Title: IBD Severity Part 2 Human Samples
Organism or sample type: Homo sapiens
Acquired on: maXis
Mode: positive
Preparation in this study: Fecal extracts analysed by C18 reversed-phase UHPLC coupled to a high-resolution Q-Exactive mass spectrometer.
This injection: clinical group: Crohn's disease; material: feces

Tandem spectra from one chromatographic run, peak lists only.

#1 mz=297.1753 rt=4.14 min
m/z 83.0854:5068|126.0914:10000|152.0705:3674|164.0757:1658|166.0856:5630|180.1015:2642|211.1224:1858|271.1441:2097|285.1580:7388|286.1620:3010.

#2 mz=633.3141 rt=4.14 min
m/z 341.1364:3035|383.1296:2104|401.1380:5532|402.1396:1859|470.2647:2131|506.2016:1331|508.2108:10000|509.2144:2549|526.2195:1486|595.3486:2222.

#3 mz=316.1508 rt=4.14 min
m/z 83.0851:5474|125.0838:2524|126.0910:10000|206.0468:2178|224.0589:4900|236.0597:2642|242.0719:3093|254.0700:3201|255.2128:1541|289.1554:1475.

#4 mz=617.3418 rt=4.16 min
m/z 190.0844:2378|202.0843:4806|315.1682:3100|327.1686:2776|367.1639:2415|470.2682:1654|492.2483:10000|493.2510:2952|540.0072:3486|595.3480:1400.

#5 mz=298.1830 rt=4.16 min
m/z 83.0856:4744|124.0737:1985|126.0923:10000|127.0911:1066|152.0697:1206|166.0853:3938|180.1012:1412|213.1379:1925|272.1572:1326|285.1609:6631.

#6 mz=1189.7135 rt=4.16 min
m/z 591.3086:178|592.3277:112|593.3375:699|594.3343:281|595.3490:10000|596.3513:4238|597.3547:1117|598.3639:275|617.3295:225|996.4325:126.

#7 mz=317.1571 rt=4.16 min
m/z 83.0848:8662|98.0974:2942|126.0906:10000|206.0487:6577|224.0593:8901|236.0573:3262|242.0720:6016|254.0674:3850|255.1122:3262|311.1060:3315.

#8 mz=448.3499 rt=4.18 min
m/z 100.0750:296|128.0700:2158|129.0734:254|140.1074:158|161.1327:351|255.2110:417|273.2215:416|430.3316:10000|431.3347:3125|432.3368:426.

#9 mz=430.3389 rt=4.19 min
m/z 100.0758:1927|128.0704:10000|135.1143:832|147.1178:723|161.1336:1408|180.1005:1005|255.2115:1435|273.2226:1472|290.1013:935|412.3147:794.

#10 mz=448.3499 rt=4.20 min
m/z 100.0758:463|128.0704:2725|129.0721:266|140.1063:316|161.1339:395|255.2109:469|273.2213:463|430.3313:10000|431.3339:3479|432.3410:519.

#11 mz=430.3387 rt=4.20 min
m/z 100.0770:3636|128.0697:10000|149.1339:1302|161.1312:1493|168.1035:1237|180.1011:1978|254.0718:1964|255.2072:1633|343.1296:2017|361.1423:1570.

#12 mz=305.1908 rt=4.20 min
m/z 107.0717:183|120.0803:2308|121.0880:1404|122.0914:134|134.0966:182|138.0909:414|162.0909:883|180.1016:10000|181.1046:1022|182.1071:194.

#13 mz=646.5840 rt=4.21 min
m/z 347.1602:601|502.2553:2820|502.2965:607|557.7429:715|609.3254:1863|610.3289:844|627.3488:1168|643.3438:1039|644.0107:10000|645.0126:702.

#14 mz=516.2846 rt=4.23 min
m/z 98.0977:373|180.1035:1207|213.1225:494|289.1537:303|393.1882:273|396.3256:10000|397.3287:2334|418.3047:512|436.3172:403|437.3091:303.

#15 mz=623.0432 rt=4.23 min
m/z 344.1733:2563|415.9745:1548|468.2500:6642|469.2542:2004|475.9920:1928|477.9906:3338|540.0045:10000|558.0165:2632|593.3333:5073|594.3348:1569.

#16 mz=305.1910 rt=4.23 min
m/z 117.0673:699|120.0808:1403|121.0874:1444|131.0869:490|143.0854:688|157.1004:551|159.1156:837|180.1013:10000|181.1053:704|199.1483:1209.

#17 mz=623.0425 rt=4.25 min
m/z 331.9529:1001|393.9671:943|415.9707:997|455.9873:1386|468.2513:2515|475.9938:1570|477.9894:3506|540.0054:10000|558.0173:2730|593.3337:1542.

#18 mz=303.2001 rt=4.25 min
m/z 117.0717:1234|120.0808:1761|121.0877:2250|134.0960:572|141.0709:641|143.0848:1530|180.1013:10000|181.1060:972|183.1130:938|239.1785:779.

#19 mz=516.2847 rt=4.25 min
m/z 84.0783:890|180.1028:2779|213.1238:1942|242.0573:890|339.1978:815|381.1250:794|396.3270:10000|397.3293:5052|449.1754:751|514.2956:998.

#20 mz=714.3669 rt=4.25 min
m/z 166.0865:2261|180.1014:7139|301.1552:10000|302.1577:2617|410.1743:3484|411.1762:725|422.1777:5151|423.1754:1415|470.2618:2578|471.2627:1213.

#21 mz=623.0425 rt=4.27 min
m/z 331.9547:966|393.9727:1529|413.9773:971|415.9745:1075|455.9874:1638|475.9953:1692|477.9887:2919|540.0073:8651|558.0164:3398|623.0332:10000.

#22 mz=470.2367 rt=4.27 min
m/z 164.0674:694|166.0864:546|180.1026:757|317.1481:573|329.0942:792|345.1446:10000|346.1443:2983|347.1046:4890|347.1486:682|348.1085:1038.

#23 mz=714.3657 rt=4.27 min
m/z 180.1022:6152|181.1008:1633|301.1556:10000|302.1573:2563|303.1707:1014|305.1812:958|410.1731:2939|422.1777:3616|423.1685:986|470.2726:1503.

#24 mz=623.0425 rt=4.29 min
m/z 331.9518:1020|393.9710:1931|413.9781:1314|415.9742:1369|455.9882:2119|475.9942:1771|477.9901:4304|540.0052:10000|541.0097:1017|558.0148:3115.

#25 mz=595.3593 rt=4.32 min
m/z 180.1015:1230|343.1675:3154|344.1717:6885|345.1798:6006|346.1805:1901|468.2462:1003|469.2535:1143|470.2658:10000|471.2657:4348|593.3323:2350.

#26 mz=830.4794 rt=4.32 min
m/z 169.1345:1318|243.1340:4004|279.1331:10000|280.1396:2581|356.2185:7734|357.2223:1964|453.2727:3787|475.2570:7402|476.2539:2087|552.3413:1471.

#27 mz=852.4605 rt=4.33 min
m/z 137.0556:1979|180.0982:2181|285.0820:2080|326.1547:2214|507.2220:2181|542.2756:1946|595.3559:10000|596.3638:3389|622.0316:3657|743.9252:2113.

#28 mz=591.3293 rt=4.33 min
m/z 141.1005:956|180.1031:1516|343.1630:6260|344.1717:7603|345.1790:8140|466.2201:963|468.2494:1494|469.2550:1427|470.2648:10000|471.2681:1150.

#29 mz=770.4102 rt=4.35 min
m/z 180.1019:10000|181.1042:714|182.1084:356|303.1711:679|305.1835:2175|341.1427:333|466.2186:4924|467.2206:1494|468.2243:522|770.4131:724.

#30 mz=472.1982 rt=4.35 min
m/z 108.0819:1046|180.0474:908|180.0990:1237|269.1264:1572|287.1405:2322|330.1363:888|345.1453:6377|346.1485:1823|347.1046:10000|348.1066:1967.

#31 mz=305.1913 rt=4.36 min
m/z 83.0846:450|108.0811:532|122.0961:10000|123.1000:771|126.0905:883|136.1119:658|164.1060:1499|180.1013:535|182.1167:5303|247.1795:650.

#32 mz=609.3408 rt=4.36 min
m/z 180.1024:10000|181.1043:1501|182.1158:467|303.1710:4932|304.1747:931|317.1493:1072|318.1504:622|329.1801:1062|330.1804:670|482.2292:450.

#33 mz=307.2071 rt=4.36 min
m/z 83.0857:771|108.0804:763|109.0875:475|122.0960:10000|123.0999:1002|126.0912:560|136.1117:606|164.1073:934|182.1174:4092|247.1791:622.

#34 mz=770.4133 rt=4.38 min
m/z 180.1018:10000|181.1030:681|208.0979:560|303.1711:1193|305.1841:1760|464.2373:1241|466.2181:4822|467.2232:2145|468.2293:573|767.4105:695.

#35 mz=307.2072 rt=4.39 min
m/z 83.0852:719|108.0797:610|109.0886:486|122.0963:10000|123.1003:804|126.0912:474|136.1118:503|164.1068:1442|182.1169:4246|247.1798:494.

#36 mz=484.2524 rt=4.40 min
m/z 152.0709:1194|180.1025:1425|182.1131:786|271.1486:1412|272.1497:718|330.1563:1785|331.1630:5029|358.1532:1675|359.1587:10000|360.1632:2583.

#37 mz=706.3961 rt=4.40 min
m/z 180.1018:6071|303.1671:3557|329.1845:1272|431.1840:1369|439.1876:1562|468.2520:1514|581.3008:10000|582.3036:4493|595.3452:1707|704.3571:3267.

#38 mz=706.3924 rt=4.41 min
m/z 180.1030:3734|290.1221:1343|303.1698:2592|431.1867:1656|439.1853:1609|581.2995:10000|582.3013:2702|622.0331:1547|644.0107:4092|703.4185:1453.

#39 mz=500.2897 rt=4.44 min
m/z 126.0916:381|147.1154:271|162.1116:434|168.1030:416|209.1211:282|373.1446:271|380.3308:10000|381.3345:3404|382.3368:719|467.3255:271.

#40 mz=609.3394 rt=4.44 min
m/z 124.0769:746|180.1020:10000|181.1063:876|182.0833:639|303.1705:4211|304.1733:1729|305.1782:334|358.1926:553|484.2421:869|486.2571:492.

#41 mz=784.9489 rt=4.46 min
m/z 227.1744:5425|326.2436:10000|327.2477:1774|397.3187:2069|425.3145:4556|426.3094:2412|489.3023:3059|572.7828:2059|588.3747:2563|589.3776:2192.

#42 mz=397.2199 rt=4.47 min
m/z 109.0999:792|129.0700:914|150.0965:942|166.0812:1122|180.1015:726|239.0911:773|254.1188:858|257.1069:1593|272.1278:10000|273.1343:2206.

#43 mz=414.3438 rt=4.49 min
m/z 56.9658:3821|91.0507:4268|135.0806:5032|137.0995:5032|142.9395:10000|143.0869:4330|150.0953:4842|152.0713:4203|159.1152:8916|269.0349:4140.

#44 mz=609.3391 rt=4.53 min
m/z 124.0742:676|180.1016:10000|181.1053:1074|182.0807:768|287.1371:520|303.1706:3455|304.1725:1035|305.1839:346|484.2430:909|485.2455:322.

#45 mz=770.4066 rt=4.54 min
m/z 180.1016:10000|181.1016:895|305.1843:1172|333.1779:867|335.1961:2095|337.1373:930|466.2183:4736|467.2161:693|468.2274:652|770.3981:1005.

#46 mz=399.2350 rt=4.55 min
m/z 107.0486:6890|108.0533:714|108.0809:4211|126.0897:677|150.0909:2233|166.0848:730|168.1021:10000|169.1044:1216|214.1223:727|275.1775:624.

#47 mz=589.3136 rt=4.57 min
m/z 180.1012:3298|343.1662:5688|344.1753:3928|450.2056:3052|464.2175:7109|465.2250:5146|466.2352:10000|467.2342:1674|468.2478:2805|511.2030:2096.

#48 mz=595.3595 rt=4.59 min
m/z 180.0998:2607|343.1631:4492|344.1719:9648|345.1777:5991|466.2373:1652|468.2461:6792|469.2509:2129|470.2653:10000|471.2646:3613|593.3345:6523.

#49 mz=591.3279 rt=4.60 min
m/z 299.1400:1881|343.1623:2119|344.1707:4229|345.1783:2551|464.2190:6606|465.2242:2617|466.2334:10000|467.2388:3948|468.2469:3184|470.2622:3743.

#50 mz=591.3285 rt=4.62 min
m/z 299.1398:3179|343.1633:1294|344.1727:2087|345.1811:1759|464.2188:3276|465.2228:2296|466.2345:10000|467.2384:2727|470.2661:2627|589.3014:995.

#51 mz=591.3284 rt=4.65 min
m/z 299.1393:3135|406.2119:640|464.2173:2598|465.2234:1870|466.2339:10000|467.2367:3074|468.2416:595|470.2662:1131|493.1934:1033|589.3003:786.

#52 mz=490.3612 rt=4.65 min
m/z 121.0658:1447|161.1330:1426|255.2146:1582|273.2216:3662|383.2945:3066|412.3231:1986|413.3261:1255|430.3319:10000|431.3376:3811|472.3410:1520.

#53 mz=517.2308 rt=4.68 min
m/z 95.0477:1306|105.0684:717|123.1151:792|142.9370:10000|144.9352:1162|147.1140:807|160.9547:755|435.2476:724|503.3838:951|515.2018:1147.

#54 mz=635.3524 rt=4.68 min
m/z 142.9382:623|180.1019:1359|202.0832:1771|203.0876:659|204.0657:583|327.1685:1412|331.1627:10000|332.1649:1681|343.1682:1000|347.1598:750.

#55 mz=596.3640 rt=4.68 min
m/z 180.1030:1522|343.1687:1605|344.1742:5151|345.1794:5679|413.2330:2438|470.2642:10000|471.2677:3022|493.1935:2019|511.2045:1816|593.3357:1545.

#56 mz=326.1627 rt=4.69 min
m/z 126.0900:828|131.0004:736|180.1023:10000|181.1087:1205|206.0491:901|222.0433:1233|224.0612:837|240.0556:2798|258.0638:1683|259.0721:1436.

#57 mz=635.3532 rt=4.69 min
m/z 180.1013:1914|202.0815:2617|206.0784:764|327.1675:2194|328.1686:892|329.1460:688|331.1640:10000|332.1655:1650|347.1647:973|635.3448:1135.

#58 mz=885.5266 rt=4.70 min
m/z 199.1799:1271|227.1768:1507|591.3232:1789|593.3397:1754|595.3449:1935|596.3492:1192|760.4297:1361|881.4919:1901|882.4882:1957|883.4932:10000.

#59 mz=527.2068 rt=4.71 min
m/z 110.0720:5342|156.0764:10000|180.1005:639|411.2244:876|466.3394:660|494.3357:4521|495.3489:754|512.3478:7085|513.3545:1306|527.2048:660.

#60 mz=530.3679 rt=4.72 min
m/z 110.0703:4724|156.0765:10000|157.0791:1218|339.2773:845|448.3326:1212|494.3392:4524|495.3415:1647|512.3461:5483|513.3536:2690|530.3603:6509.

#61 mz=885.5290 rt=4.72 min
m/z 468.2407:1832|474.2134:1271|475.2201:1327|593.3340:3402|595.3530:3326|760.4324:2896|761.4304:2112|881.4913:1888|882.4825:4748|883.4977:10000.

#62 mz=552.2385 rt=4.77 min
m/z 395.2270:7646|396.2285:1534|413.2387:10000|414.2393:3306|431.2498:3950|493.1957:8823|494.1989:2329|511.2067:6885|512.2039:2505|549.3954:1589.

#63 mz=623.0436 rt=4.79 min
m/z 351.9580:1136|393.9701:1812|413.9807:1038|415.9727:1080|455.9883:2014|475.9936:1580|477.9894:3874|540.0065:10000|541.0110:1298|558.0172:3479.

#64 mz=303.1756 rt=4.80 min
m/z 112.0750:2708|120.0815:1827|123.0438:7104|138.0920:1931|214.1080:1619|215.1179:2683|226.1221:1472|228.1248:1661|229.1344:1599|243.1488:10000.

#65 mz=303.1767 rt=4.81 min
m/z 112.0757:3782|123.0438:9287|138.0908:1538|164.1072:2401|215.1179:4795|227.1191:1438|228.1261:1613|229.1327:1583|230.1407:1781|243.1492:10000.

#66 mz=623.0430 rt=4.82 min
m/z 351.9593:1127|393.9722:1177|413.9767:1221|415.9717:777|455.9917:1771|475.9957:1622|477.9899:3212|540.0070:10000|541.0123:958|558.0160:3702.

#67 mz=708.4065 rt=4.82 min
m/z 292.1180:1227|343.1658:1396|344.1736:2318|468.2525:1438|469.2588:1387|470.2647:2981|593.3320:6133|594.3334:2798|595.3471:10000|596.3524:3088.

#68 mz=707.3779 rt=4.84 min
m/z 290.1012:842|344.1727:959|416.2129:1244|468.2478:818|469.2558:1260|470.2653:2668|593.3314:4751|594.3422:1254|595.3480:10000|596.3549:2693.

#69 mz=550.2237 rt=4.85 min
m/z 411.2169:1427|429.2308:2971|447.2440:9326|448.2459:2834|449.2505:964|509.1883:3943|527.1973:10000|528.2029:3250|529.2015:1138|545.2067:4253.

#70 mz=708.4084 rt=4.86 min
m/z 291.1344:1058|344.1730:569|345.1835:665|416.2188:701|470.2651:4077|471.2687:1438|593.3306:1781|594.3388:659|595.3479:10000|596.3510:3230.

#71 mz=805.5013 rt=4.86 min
m/z 148.1114:961|180.1024:7935|209.1292:2959|293.1891:881|305.1859:5933|306.1893:1433|501.3077:3047|502.3078:1215|513.3074:10000|514.3110:3711.

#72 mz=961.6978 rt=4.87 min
m/z 217.1169:5156|518.2282:4465|553.2847:3584|554.3312:3835|557.3900:4277|571.3170:3711|595.3655:5474|959.4049:7612|961.6995:10000.

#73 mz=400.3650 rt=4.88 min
m/z 98.0973:2868|108.0823:1004|148.1134:1622|157.1001:772|162.1100:1214|168.1030:1512|180.1018:4812|325.1924:982|388.2266:2571|398.3424:10000.

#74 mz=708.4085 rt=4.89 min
m/z 290.1037:712|416.2188:1197|470.2665:3878|471.2679:990|580.2653:1096|582.2811:3231|593.3289:1410|594.3345:726|595.3483:10000|596.3544:2265.

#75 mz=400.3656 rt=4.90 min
m/z 79.0541:1037|98.0953:3180|107.0836:1122|119.0851:980|131.0863:1051|161.1310:1590|174.0293:952|304.2731:937|343.2013:966|398.3402:10000.

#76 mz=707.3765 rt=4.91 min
m/z 290.1043:1393|292.1183:1346|457.1966:2497|470.2636:3933|580.2672:2077|582.2795:5267|593.3317:1888|595.3475:10000|596.3512:4865|705.3491:1328.

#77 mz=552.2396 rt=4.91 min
m/z 395.2260:5732|413.2358:10000|414.2406:2874|431.2459:4734|447.2454:3855|449.2558:2671|493.1931:7393|511.2041:6333|529.2142:6108|530.2156:2241.

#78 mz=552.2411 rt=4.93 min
m/z 395.2234:6782|413.2357:10000|414.2368:2520|431.2462:5332|449.2585:3384|493.1935:5703|494.2004:2345|511.2000:6182|512.2061:2832|529.2124:5068.

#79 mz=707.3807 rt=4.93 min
m/z 180.0996:524|291.1324:567|292.1170:1016|417.2010:1421|470.2661:2722|471.2715:873|593.3316:960|595.3488:10000|596.3563:2524|705.3409:679.

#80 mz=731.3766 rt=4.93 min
m/z 180.1016:1489|313.1534:999|437.1758:1282|492.2493:2944|493.2537:1222|573.3444:1093|615.3127:1989|617.3309:10000|618.3373:5552|619.3306:1420.

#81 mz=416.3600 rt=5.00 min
m/z 114.0927:1758|126.1280:1824|145.1001:2332|147.1172:2563|161.1319:10000|255.2121:5666|273.2203:5092|274.2232:3351|398.3440:4812|414.3465:2940.

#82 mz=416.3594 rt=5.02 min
m/z 130.0657:2338|161.1323:10000|162.1364:2294|166.0842:3159|255.2104:4850|273.2205:5273|274.2235:1914|295.1438:8579|398.3419:6262|399.3510:1891.

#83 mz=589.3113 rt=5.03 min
m/z 120.0795:596|134.0962:1113|180.1001:1216|257.1651:2025|303.1716:663|343.1628:1880|344.1657:1752|345.1450:10000|346.1461:882|587.3434:614.

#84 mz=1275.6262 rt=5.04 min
m/z 109.0271:624|169.0492:3389|271.0807:1775|331.1023:10000|332.1079:1469|421.3434:822|422.3493:478|439.3568:1387|440.3578:589|457.3657:987.

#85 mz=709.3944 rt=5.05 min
m/z 180.1020:674|291.1316:852|292.1180:8213|293.1198:1187|415.1928:615|417.2013:2260|470.2670:2549|471.2665:1138|595.3471:10000|596.3554:5542.

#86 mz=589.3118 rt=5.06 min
m/z 132.0836:1194|133.0832:844|134.0973:712|255.1472:1981|343.1677:2394|344.1713:3330|345.1449:10000|346.1467:1757|464.2208:1462|569.2788:963.

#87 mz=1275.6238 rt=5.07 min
m/z 109.0286:1013|169.0492:3289|170.0507:466|271.0807:1895|331.1031:10000|332.1042:1666|421.3441:778|439.3569:1680|457.3666:778|633.4002:486.

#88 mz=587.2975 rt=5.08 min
m/z 180.1023:1046|255.1487:2150|271.1123:845|343.1663:1267|345.1453:10000|346.1440:1401|464.1331:1056|464.2124:1948|585.2613:1065|587.3052:1132.

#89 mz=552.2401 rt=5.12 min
m/z 395.2265:5806|396.2296:1549|413.2370:7007|414.2386:3130|431.2475:3711|493.1931:10000|494.1967:2756|511.2030:9375|512.2045:2644|529.2142:5220.

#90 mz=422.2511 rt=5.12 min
m/z 108.0801:1193|121.0994:317|130.0647:10000|131.0692:800|150.0908:392|168.1020:3486|169.1025:339|180.1010:2236|181.1062:468|293.1840:505.

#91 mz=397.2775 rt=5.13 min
m/z 83.0852:632|95.0850:775|133.0994:1514|147.1157:1051|149.0967:632|152.1138:766|157.0962:712|238.1898:685|357.2812:1354|397.2718:10000.

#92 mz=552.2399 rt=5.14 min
m/z 395.2265:5474|413.2373:10000|414.2409:2695|431.2485:4756|493.1943:8052|511.2036:9482|512.2065:3079|529.2130:7417|530.2155:2734|547.2255:2389.

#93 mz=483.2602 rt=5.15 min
m/z 93.0699:421|119.0855:464|162.1123:10000|163.1163:1630|201.1601:435|285.1414:527|340.1709:590|424.1790:1664|469.3503:569|481.2790:892.

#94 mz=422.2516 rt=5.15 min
m/z 108.0830:539|130.0650:10000|131.0658:896|145.1027:566|157.1009:616|168.1020:3787|169.0986:632|180.1011:2029|181.1037:682|293.1846:912.

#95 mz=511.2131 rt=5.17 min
m/z 133.1004:1186|156.0800:1080|395.2288:5928|396.2296:1575|413.2372:10000|414.2375:3445|431.2482:4514|432.2523:1428|493.1915:4585|511.2083:3169.

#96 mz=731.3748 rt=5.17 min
m/z 120.0823:801|202.0878:714|357.2766:1185|492.2440:3962|493.2462:1158|615.3170:4304|616.3097:627|617.3277:10000|618.3328:4207|631.3532:697.

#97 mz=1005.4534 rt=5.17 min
m/z 262.8861:587|415.3050:514|517.2220:698|533.3032:612|631.1542:10000|631.2524:471|632.1595:3005|633.1527:746|635.1409:734|886.4941:630.

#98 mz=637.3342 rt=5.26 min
m/z 81.0692:225|133.0853:202|180.1037:1505|181.1057:179|281.1295:187|301.1571:320|345.1441:10000|346.1477:2030|347.1497:271|541.5632:197.

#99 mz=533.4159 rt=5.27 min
m/z 126.0910:1009|144.1017:1178|175.1178:2091|215.1442:950|291.1286:1154|498.3691:914|513.3279:5348|514.3333:1934|530.3362:1551|531.3358:10000.

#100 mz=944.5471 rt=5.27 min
m/z 141.0173:1023|147.0639:1718|203.1787:871|405.3515:887|423.3627:8281|424.3655:2585|441.3729:10000|442.3765:3916|599.3912:2020|600.3951:873.
